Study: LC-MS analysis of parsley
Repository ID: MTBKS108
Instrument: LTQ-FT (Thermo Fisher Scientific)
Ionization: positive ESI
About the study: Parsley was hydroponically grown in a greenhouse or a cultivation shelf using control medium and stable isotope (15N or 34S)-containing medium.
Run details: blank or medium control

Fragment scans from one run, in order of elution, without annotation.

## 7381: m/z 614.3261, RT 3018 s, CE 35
strong (>30%): 509.2330 596.1077 597.1345
medium (5-30%): 352.7379 358.1705 459.0151 533.2969 554.4035 585.4860 590.7062 595.3176 597.7396 598.4214 601.0379

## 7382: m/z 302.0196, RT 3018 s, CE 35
strong (>30%): 260.9702 278.7446
medium (5-30%): 283.2240
weak (<5%): 245.9019

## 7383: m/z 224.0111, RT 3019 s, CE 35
strong (>30%): 182.9502
medium (5-30%): 151.9956 153.0100 200.8994 205.1082 207.1042 208.1525
weak (<5%): 135.0827 167.1992 180.1556 195.1645 209.2040

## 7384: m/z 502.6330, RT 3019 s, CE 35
strong (>30%): 466.4550 484.2553 485.2514
medium (5-30%): 177.0483 314.9997 366.2414 395.3686 442.6613 446.1432 458.3370 460.9231 475.5158 480.1352 490.2707

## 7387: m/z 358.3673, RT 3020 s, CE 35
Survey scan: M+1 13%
strong (>30%): 339.7542
medium (5-30%): 102.0906 106.0854 246.1777 297.3445 298.3581 317.0150 322.3684 326.2848 329.3254 343.3186 344.2042
weak (<5%): 188.0187 244.2453

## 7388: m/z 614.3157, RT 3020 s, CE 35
strong (>30%): 568.0860 573.1226 596.0043 596.9137
medium (5-30%): 401.4090 481.1690 506.8647 509.4561 520.7694 544.4413 577.2867 578.1174 578.7496 597.8206

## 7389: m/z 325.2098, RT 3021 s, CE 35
strong (>30%): 268.1576 269.2698
medium (5-30%): 307.1882
weak (<5%): 212.1197 213.1810

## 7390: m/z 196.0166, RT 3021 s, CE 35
strong (>30%): 138.0392 154.8522
medium (5-30%): 135.1298 139.1323 151.9823 177.0288 178.0480
weak (<5%): 89.0288 121.0438 124.0088 151.1891 167.1200

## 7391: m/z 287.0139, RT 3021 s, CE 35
strong (>30%): 245.9950 268.3046 269.2584
medium (5-30%): 171.1022 258.2250 271.0552
weak (<5%): 177.0341 241.1423 244.1418 256.0123

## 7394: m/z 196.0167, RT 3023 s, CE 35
strong (>30%): 138.0449 154.9858
medium (5-30%): 139.0739 167.8817 177.1838 178.0647 184.1018
weak (<5%): 124.1571 133.0027 152.0224

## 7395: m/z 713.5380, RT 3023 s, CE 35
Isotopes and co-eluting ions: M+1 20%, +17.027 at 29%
strong (>30%): 313.2563 328.8326 460.5510 545.1927 565.1055 655.3539 656.7307 672.6458 683.9421 686.6959 695.6096
medium (5-30%): 342.6868 677.6817 700.4811

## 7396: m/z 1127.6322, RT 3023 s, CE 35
strong (>30%): 1028.1292 1090.8418 1105.3066 1107.0627
medium (5-30%): 894.2450 1065.4794 1090.0071 1109.9377

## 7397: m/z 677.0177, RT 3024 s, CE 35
strong (>30%): 658.6323
medium (5-30%): 399.2845 406.4807 414.0624 532.2087 559.0355 568.9777 588.5247 591.9881 605.1998 619.3240 649.3827 659.5582 661.5237

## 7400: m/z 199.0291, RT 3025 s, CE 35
strong (>30%): 157.9454
medium (5-30%): 69.0139 80.9787 83.0543 92.9287 95.0837 96.9846 106.9999 111.0659 114.1259 121.0828 125.0478 128.0952 181.0970

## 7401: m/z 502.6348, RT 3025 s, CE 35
strong (>30%): 485.2627
medium (5-30%): 355.2574 396.2945 421.2736 443.9391 455.3654 456.8087 460.4511 461.0745 467.1711 472.3563 483.9821 487.2304 489.3914

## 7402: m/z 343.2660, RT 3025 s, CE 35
strong (>30%): 325.3123
weak (<5%): 302.0965

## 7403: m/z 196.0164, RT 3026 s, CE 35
strong (>30%): 138.0600 154.8690
medium (5-30%): 124.0402 139.0467 151.1262 152.0458 153.1793 167.0572 168.1143 177.1074 178.1261 183.8933
weak (<5%): 112.9386 172.8993

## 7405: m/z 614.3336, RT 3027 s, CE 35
strong (>30%): 316.0328 595.7875 596.4186
medium (5-30%): 307.0894 399.2037 493.1467 524.0579 553.4996 554.7945 558.0056 571.4754 577.2554 578.3281 597.2345

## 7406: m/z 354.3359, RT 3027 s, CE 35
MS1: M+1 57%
strong (>30%): 336.3115
medium (5-30%): 101.9796 313.1210 337.2572
weak (<5%): 294.2242 335.1570

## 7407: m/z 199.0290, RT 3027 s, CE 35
strong (>30%): 97.0282 157.9327
medium (5-30%): 68.9155 81.0191 82.9668 93.0828 95.0793 100.1151 106.9967 111.0905 114.0583 121.0044 128.1055 181.1250

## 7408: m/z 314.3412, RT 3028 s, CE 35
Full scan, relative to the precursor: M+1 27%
strong (>30%): 286.3325 296.3672
medium (5-30%): 273.0810

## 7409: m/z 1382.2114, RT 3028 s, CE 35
strong (>30%): 1322.8032

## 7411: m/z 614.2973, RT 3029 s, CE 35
strong (>30%): 500.8980 595.9545 596.7332
medium (5-30%): 211.1076 357.0352 371.9802 479.2249 539.4279 567.3629 571.3560 579.2871 581.6846 588.9325 593.3361

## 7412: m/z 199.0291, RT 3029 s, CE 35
strong (>30%): 157.8713
medium (5-30%): 69.0256 79.0254 80.9932 83.0004 93.0006 95.0605 96.9949 100.0578 107.0469 111.0244 113.9316 121.0023 181.0896

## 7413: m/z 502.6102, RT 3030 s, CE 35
strong (>30%): 430.2517 447.3256 484.7973 485.4109
medium (5-30%): 346.9774 374.8996 428.0794 456.1489 457.3204 459.1263 464.9474 465.8319 475.0215 488.3622

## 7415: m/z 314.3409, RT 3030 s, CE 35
strong (>30%): 296.3463
medium (5-30%): 268.0462 272.8189
weak (<5%): 297.2818

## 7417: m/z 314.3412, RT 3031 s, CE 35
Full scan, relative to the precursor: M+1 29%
strong (>30%): 286.3577 296.3518
weak (<5%): 268.2615 272.7782

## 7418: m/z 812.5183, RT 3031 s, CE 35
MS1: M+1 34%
strong (>30%): 795.4713
medium (5-30%): 557.5652 766.1230 781.4921 794.5239
weak (<5%): 237.1819 313.0260 381.0854 469.2764 611.5782 685.0562 688.8904 737.9966 765.0381

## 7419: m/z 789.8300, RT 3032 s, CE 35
strong (>30%): 301.1885 441.0552 493.0623 645.3830 663.7608 673.4694 715.5068 717.3636 726.1530 745.1731 746.9648 762.5706 773.0076
medium (5-30%): 760.6917

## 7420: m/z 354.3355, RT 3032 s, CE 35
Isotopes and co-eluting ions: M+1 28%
strong (>30%): 336.2800
medium (5-30%): 312.8273 337.4158
weak (<5%): 310.6912 313.7267 335.2397 338.3886
